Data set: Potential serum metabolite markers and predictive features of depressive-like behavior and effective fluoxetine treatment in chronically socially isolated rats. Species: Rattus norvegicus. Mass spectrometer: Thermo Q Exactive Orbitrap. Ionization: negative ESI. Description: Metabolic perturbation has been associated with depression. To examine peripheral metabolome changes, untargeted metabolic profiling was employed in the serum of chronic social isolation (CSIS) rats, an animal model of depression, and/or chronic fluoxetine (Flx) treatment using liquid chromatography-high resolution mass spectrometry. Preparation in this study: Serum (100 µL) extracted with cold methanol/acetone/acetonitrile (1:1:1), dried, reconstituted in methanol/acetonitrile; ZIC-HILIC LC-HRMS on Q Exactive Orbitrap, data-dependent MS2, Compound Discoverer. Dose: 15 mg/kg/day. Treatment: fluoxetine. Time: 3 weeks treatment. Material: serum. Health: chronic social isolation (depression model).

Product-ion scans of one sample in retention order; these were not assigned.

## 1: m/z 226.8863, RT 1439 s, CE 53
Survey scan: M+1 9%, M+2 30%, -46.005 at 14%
56.7716=78
69.3755=93
74.1927=78
79.6205=65
87.0095=89
92.2501=81
160.6524=79
179.4151=84
190.9093=100

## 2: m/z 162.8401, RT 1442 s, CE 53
54.8917=87
91.9733=100
100.0702=94
117.0043=94

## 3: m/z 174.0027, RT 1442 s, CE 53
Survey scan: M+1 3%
56.9692=9
61.9882=100
72.1065=8
148.9601=9

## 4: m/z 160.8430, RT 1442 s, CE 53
73.0295=81
91.9735=84
124.9705=81
160.8437=100

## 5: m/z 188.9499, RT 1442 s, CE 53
61.1494=37
67.4740=35
87.0093=100
98.9170=44

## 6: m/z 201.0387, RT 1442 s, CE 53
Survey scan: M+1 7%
50.2591=38
89.0250=100
103.5303=39
186.4143=45

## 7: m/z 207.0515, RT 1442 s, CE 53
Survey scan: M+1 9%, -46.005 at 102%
60.0419=67
67.4080=71
91.6589=77
91.9756=100
108.4599=84
150.3437=82

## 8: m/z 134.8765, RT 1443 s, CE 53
63.4028=88
64.0118=79
64.4626=99
67.0257=84
88.3647=93
102.4003=89
107.2268=100
118.3749=97

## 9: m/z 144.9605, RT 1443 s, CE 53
73.0000=94
74.0066=88
76.9400=99
89.0707=100
96.9423=86
107.9444=100
111.0348=93
112.9699=91
138.9384=89
143.0696=89

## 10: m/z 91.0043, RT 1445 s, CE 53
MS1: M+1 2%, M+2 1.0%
54.7306=100
55.7977=89
79.0023=92
86.6253=100
88.8353=90

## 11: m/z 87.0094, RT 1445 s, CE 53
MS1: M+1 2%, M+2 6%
51.5335=19
61.2944=19
74.6435=22
76.3596=23
80.8425=26
87.0095=100

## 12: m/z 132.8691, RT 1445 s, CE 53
51.5319=7
64.2894=10
78.8810=9
101.7704=9
102.4428=12
132.8692=100

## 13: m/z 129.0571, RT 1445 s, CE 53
61.9445=37
64.0864=33
84.9437=100
125.9297=32

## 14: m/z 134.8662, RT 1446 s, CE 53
50.9678=7
59.0197=9
89.0250=10
134.8668=100

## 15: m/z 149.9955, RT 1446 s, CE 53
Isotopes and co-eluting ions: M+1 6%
51.1148=69
51.3559=77
56.2411=88
59.6916=74
63.2657=100
66.5598=88
67.3893=93
84.9483=99
118.3748=97
140.4130=98

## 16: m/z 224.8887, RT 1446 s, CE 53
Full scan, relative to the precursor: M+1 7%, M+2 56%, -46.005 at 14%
69.0710=42
83.9001=46
87.0094=100
128.9507=56
188.9124=93

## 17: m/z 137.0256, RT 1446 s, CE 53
71.0571=22
84.0360=23
88.0607=25
93.0356=100

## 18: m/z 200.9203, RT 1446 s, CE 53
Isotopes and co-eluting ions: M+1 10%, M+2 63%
77.8702=26
89.0251=100
95.0416=26
116.0237=27

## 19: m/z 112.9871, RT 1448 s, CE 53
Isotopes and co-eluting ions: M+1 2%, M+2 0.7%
50.4195=7
57.9304=7
68.9959=100
82.5826=7
86.9370=9

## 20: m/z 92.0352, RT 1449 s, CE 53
56.8277=5
70.3823=5
72.3486=5
87.8633=5
92.0351=100

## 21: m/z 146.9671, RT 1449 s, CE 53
54.0043=5
61.9883=100
87.9259=10
89.0244=6
102.9500=7

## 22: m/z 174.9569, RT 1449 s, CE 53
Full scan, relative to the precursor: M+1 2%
50.0093=12
62.9503=12
90.9722=26
118.9674=60
146.9624=100

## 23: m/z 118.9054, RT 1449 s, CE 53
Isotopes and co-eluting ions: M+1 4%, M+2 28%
68.9791=81
70.6803=75
75.1805=67
79.7061=66
91.9755=100
111.4844=68
116.7789=76

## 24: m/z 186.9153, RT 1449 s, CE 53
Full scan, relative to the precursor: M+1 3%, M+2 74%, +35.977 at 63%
87.0094=100
91.9732=39
115.0222=52
186.9158=52

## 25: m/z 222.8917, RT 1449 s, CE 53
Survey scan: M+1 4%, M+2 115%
50.6387=43
51.4332=40
87.0097=94
96.2247=45
135.9220=39
139.2976=40
186.9156=100

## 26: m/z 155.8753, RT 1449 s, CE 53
51.8242=13
55.1555=13
57.6612=11
57.9755=100
85.2637=16
88.5382=14
108.9786=13
155.8756=23

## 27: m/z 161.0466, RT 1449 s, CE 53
53.0399=66
110.9961=100
158.8171=95

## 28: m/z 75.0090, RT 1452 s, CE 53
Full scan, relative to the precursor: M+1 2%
53.1904=9
54.3746=10
60.9365=10
75.0090=100

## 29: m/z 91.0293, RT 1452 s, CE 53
52.5649=18
75.1187=19
80.9661=20
91.0294=100

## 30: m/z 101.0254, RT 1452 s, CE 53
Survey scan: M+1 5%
50.0410=100
63.9550=93
67.0035=98
68.1727=92
84.4413=94

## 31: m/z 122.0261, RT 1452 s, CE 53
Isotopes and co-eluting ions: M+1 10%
61.9883=68
81.9335=49
94.0306=100
122.0266=59

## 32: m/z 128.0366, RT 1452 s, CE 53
50.1192=47
52.7541=42
78.8572=49
80.2807=48
128.0364=100

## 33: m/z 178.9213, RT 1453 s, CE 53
57.9755=100
60.1028=74
60.3630=69
79.5637=73
80.5235=73
80.6539=63
81.5246=95
135.8168=79
139.0651=83
174.9487=70

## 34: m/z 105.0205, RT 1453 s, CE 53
54.3873=68
54.8066=74
63.8421=80
70.2655=77
72.1803=88
86.3200=100

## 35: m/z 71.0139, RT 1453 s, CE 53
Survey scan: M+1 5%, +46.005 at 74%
71.0140=100

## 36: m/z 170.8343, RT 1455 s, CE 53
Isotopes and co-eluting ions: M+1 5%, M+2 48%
69.4976=6
79.5334=6
82.6338=6
170.8343=100

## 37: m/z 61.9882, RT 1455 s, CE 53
61.9883=100

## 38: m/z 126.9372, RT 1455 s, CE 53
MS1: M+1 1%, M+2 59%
52.7189=26
55.0469=30
82.9467=100
84.2246=29

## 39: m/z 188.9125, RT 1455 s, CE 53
54.3477=16
85.5936=19
87.0093=100
108.4923=20
140.6061=18

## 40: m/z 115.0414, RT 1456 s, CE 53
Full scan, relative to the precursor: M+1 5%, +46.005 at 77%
52.4039=81
78.1433=100
78.7337=76
84.4449=85

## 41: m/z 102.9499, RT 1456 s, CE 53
57.0342=50
59.0136=100
65.0489=26
73.0297=58

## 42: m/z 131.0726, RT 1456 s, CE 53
50.8346=44
55.4247=49
56.2202=50
66.7717=53
67.0795=48
69.5383=48
73.3886=49
85.0664=100
131.0725=80

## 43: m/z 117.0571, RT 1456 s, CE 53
71.0503=46
99.9268=100
111.9612=27

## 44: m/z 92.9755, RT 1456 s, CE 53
51.2213=76
53.9149=76
67.2920=94
79.3529=100

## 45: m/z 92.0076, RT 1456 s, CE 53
52.3908=63
60.2192=78
60.4280=80
61.8467=82
68.7136=80
87.5621=100
90.3188=78

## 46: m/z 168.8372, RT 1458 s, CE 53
52.9035=16
56.3298=25
71.5316=20
89.8395=18
97.4003=21
137.4497=21
141.3549=20
145.8836=26
168.8373=100

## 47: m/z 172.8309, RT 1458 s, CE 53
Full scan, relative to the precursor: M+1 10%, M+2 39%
99.2408=9
109.2690=9
109.5570=8
126.9033=8
172.8315=100

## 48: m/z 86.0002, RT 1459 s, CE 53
56.7979=33
63.0578=36
65.6894=32
66.8129=32
72.9435=32
86.0002=100

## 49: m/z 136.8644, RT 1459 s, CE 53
53.0849=15
55.4811=17
59.4089=15
61.1751=16
66.6221=16
78.3259=15
91.9749=20
93.0354=100
115.4472=16
136.8640=68

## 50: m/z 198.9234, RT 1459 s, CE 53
78.8908=100
87.9404=93
94.7774=93

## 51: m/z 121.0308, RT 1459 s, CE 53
59.2731=15
62.3966=16
67.4490=21
80.2734=15
91.8067=18
121.0308=100

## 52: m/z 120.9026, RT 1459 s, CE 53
92.6483=100

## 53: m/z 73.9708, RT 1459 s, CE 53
53.2589=92
58.9556=100
65.9531=93

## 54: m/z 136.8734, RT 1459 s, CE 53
81.0553=23
93.0354=100
136.8735=45

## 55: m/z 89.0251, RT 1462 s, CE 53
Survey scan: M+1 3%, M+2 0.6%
71.0139=3
87.0093=2
89.0251=100

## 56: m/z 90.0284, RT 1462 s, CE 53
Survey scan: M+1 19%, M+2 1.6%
60.1534=4
67.0482=5
78.2231=5
85.0798=5
90.0285=100

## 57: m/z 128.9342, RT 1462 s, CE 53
68.0420=33
84.0366=36
84.9437=100
90.1257=40
115.0112=37

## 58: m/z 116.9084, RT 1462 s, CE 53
71.0502=64
73.0297=51
99.0997=40
99.9267=100

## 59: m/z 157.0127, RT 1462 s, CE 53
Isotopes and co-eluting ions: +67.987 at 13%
89.0251=100
134.9224=18
142.1454=14
155.0735=14

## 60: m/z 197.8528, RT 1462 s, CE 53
56.9191=14
56.9432=14
57.9755=20
60.0678=14
61.9884=100
62.9363=19
68.0470=14
122.0323=17
153.8123=16

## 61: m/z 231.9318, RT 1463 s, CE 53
74.8348=86
94.6360=88
119.7895=88
131.9878=82
200.5960=96
226.2587=100

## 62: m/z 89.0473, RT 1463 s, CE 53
71.0140=100
87.0093=67

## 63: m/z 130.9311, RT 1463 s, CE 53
51.8682=78
52.9123=78
54.5217=86
57.0093=76
76.4251=89
85.0666=95
102.3649=99
106.7304=91
126.4721=100

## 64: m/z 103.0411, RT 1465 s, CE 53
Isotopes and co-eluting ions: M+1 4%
57.0344=61
59.0136=100
73.0297=48
103.0413=80

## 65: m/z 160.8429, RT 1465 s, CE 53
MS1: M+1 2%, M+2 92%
67.4652=20
83.6127=20
131.6791=22
160.8430=100

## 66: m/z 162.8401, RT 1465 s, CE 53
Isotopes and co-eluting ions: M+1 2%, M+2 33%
90.9743=22
95.9976=21
125.8360=23
162.8404=100

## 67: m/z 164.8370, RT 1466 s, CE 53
67.0980=50
67.6934=62
73.4027=58
78.0830=62
102.7095=46
159.5119=57
164.8367=100

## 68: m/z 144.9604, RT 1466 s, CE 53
61.3727=68
66.4804=72
78.3003=79
83.1995=72
91.9736=100
99.0126=73
105.5082=70
110.7034=74

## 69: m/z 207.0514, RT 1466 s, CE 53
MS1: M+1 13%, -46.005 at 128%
53.0073=45
67.0491=50
91.9751=100
109.9800=58

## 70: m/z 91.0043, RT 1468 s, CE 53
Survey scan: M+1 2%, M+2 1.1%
58.4367=87
58.7302=96
75.7665=100

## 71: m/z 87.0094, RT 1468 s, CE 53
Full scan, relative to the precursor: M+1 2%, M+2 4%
58.7557=21
59.3133=19
87.0094=100

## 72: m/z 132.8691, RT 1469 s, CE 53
59.9968=11
95.8996=13
98.9284=11
132.8692=100

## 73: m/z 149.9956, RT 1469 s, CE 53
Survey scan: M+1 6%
55.9073=64
74.1058=63
109.9167=74
149.9957=100

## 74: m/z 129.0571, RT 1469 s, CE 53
53.6459=64
63.0071=62
73.1989=57
84.9437=100

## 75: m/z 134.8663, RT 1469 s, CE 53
51.7582=6
53.3510=7
53.4785=6
62.9186=7
91.3632=8
98.6245=9
134.8666=100

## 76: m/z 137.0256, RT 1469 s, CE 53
50.7432=15
63.5802=19
74.0161=22
76.7178=21
86.6547=20
93.0354=100

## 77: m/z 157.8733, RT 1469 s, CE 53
57.9755=100
62.4743=16
68.5393=15
68.6486=16
71.5331=15
84.3842=16
89.1679=17
91.9743=22
92.2688=17
157.8724=36

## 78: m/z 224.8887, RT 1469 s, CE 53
51.7687=60
87.0098=100
193.7278=76

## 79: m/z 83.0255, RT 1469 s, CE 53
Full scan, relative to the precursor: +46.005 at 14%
51.8650=31
61.8275=36
62.4993=32
69.1641=35
72.8329=43
76.9932=36
83.0255=100

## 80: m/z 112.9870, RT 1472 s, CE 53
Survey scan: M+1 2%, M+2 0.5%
60.8890=5
68.9958=100
78.9261=6
80.7445=6

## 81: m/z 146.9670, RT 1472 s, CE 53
61.9883=100
87.9262=8
89.0251=5
102.9499=9
115.9256=5

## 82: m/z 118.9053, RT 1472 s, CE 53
55.9747=78
64.5214=80
88.5877=86
91.1048=100

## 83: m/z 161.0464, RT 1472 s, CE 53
51.4835=73
62.3998=80
65.1796=74
123.2376=100

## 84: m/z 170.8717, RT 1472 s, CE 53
62.9519=100
70.9001=71
78.0307=74

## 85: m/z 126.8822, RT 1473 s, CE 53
51.9366=23
61.0353=27
80.9372=32
82.9467=100
91.9733=32

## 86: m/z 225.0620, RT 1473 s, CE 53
60.4177=66
65.2501=66
66.8589=75
67.7291=70
69.9615=65
72.9412=72
77.7873=70
85.6077=72
116.8605=100
219.5127=77

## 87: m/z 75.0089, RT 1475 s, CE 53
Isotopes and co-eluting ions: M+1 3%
55.9319=8
58.1922=8
58.8829=8
60.7137=9
62.7032=8
75.0091=100

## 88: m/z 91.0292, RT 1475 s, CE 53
54.5304=39
61.1045=41
61.5731=49
63.7373=33
91.0296=100

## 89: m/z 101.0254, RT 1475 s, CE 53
70.8820=95
73.0298=100
81.7588=92
88.1097=86

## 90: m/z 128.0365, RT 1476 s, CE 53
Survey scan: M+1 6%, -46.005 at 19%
51.5060=39
56.2751=42
59.1982=43
62.2005=46
128.0366=100

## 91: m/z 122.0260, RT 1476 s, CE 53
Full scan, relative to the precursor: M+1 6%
53.3282=48
54.4376=55
61.9883=71
62.8086=56
62.8546=52
68.8181=67
94.0305=91
122.0262=100

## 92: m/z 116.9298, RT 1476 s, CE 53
71.0503=57
99.9267=100
107.0165=45
116.9299=76

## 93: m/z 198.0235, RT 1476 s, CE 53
55.4540=43
61.9882=100
63.9972=36
64.6302=36
83.2406=38
87.5001=44
92.9073=38
96.3726=41
184.3013=45
195.7016=50

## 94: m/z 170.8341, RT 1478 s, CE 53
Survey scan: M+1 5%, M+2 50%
56.5333=12
59.2238=10
60.5198=11
74.2592=12
98.8064=13
99.4879=12
115.7668=12
170.8335=100

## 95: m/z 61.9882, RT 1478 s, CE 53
61.9882=100

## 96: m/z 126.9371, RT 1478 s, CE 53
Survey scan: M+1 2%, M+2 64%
52.6649=21
54.4172=23
63.8561=21
70.6306=25
71.0287=21
75.6939=24
78.4437=23
79.7385=22
82.9466=100
86.6328=22

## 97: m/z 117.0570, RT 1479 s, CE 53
71.0505=57
73.0296=93
99.9269=100
117.0572=86

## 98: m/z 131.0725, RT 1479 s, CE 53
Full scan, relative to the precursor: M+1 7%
50.9103=52
78.0713=52
85.0664=100
131.0724=81

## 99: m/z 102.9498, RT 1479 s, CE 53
57.0344=58
59.0137=100
73.0297=85

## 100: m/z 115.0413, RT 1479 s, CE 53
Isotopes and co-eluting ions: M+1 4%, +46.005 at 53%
52.2201=82
53.3936=84
57.4825=83
57.9107=86
72.8303=100
111.2533=96

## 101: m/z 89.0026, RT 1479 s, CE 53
71.0138=100
87.0092=53

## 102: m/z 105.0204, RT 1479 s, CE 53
52.3364=100
55.4009=82
66.7073=89
84.3675=100
88.1861=79
96.3388=89

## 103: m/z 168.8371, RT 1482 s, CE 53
55.4159=20
67.6271=20
72.5342=20
107.1028=18
130.4583=22
139.5713=25
168.8375=100

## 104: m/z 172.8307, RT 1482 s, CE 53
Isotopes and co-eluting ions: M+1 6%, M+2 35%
62.5687=16
74.9758=19
154.9485=24
172.8314=100

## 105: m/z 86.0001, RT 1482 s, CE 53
55.8888=36
56.7132=33
57.4465=37
58.9504=40
77.9270=39
86.0001=100

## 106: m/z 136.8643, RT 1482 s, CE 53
55.0850=24
93.0355=100
94.1203=24
122.1286=23
136.8639=70

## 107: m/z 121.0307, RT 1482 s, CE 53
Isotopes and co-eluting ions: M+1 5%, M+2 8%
59.5359=13
78.7831=15
81.8067=13
83.1012=16
100.5303=14
108.7923=15
114.7015=13
121.0307=100

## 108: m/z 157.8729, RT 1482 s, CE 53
57.9755=100
59.8975=15
75.1610=15
84.5895=13
116.5397=17

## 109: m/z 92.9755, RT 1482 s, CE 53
59.0894=90
61.9847=92
70.9720=100
75.0879=89

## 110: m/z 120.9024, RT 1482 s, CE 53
54.0215=100
62.0306=99
70.9011=100

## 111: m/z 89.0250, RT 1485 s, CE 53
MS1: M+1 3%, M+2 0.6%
71.0139=3
87.0094=2
89.0250=100

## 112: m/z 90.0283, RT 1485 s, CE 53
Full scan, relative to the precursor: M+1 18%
67.5023=4
72.3690=4
74.7746=4
76.5545=4
88.2184=5
90.0284=100

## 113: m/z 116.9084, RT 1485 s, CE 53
71.0504=53
73.0298=49
76.8818=43
99.9270=100

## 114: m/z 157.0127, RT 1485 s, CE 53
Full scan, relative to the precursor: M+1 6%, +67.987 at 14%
50.2270=14
55.3848=17
61.3513=17
61.4405=19
66.5821=17
89.0252=100
107.2042=22

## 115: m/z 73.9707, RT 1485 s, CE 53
50.2193=80
54.4041=91
56.1083=100
59.5317=88
70.8281=97

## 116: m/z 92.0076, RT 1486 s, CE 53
52.5191=77
55.9726=100
56.4537=75
69.7428=85
82.4049=84

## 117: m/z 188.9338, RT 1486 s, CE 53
63.7097=70
70.1645=76
70.3599=75
98.1286=98
100.7525=100
104.8307=77
107.9900=80
123.7195=85
167.1892=90

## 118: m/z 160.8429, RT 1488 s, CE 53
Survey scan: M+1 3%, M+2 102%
55.4182=8
57.5363=9
57.6097=8
66.8139=9
73.0294=14
110.6107=9
115.7246=9
116.1671=10
118.9105=10
160.8436=100
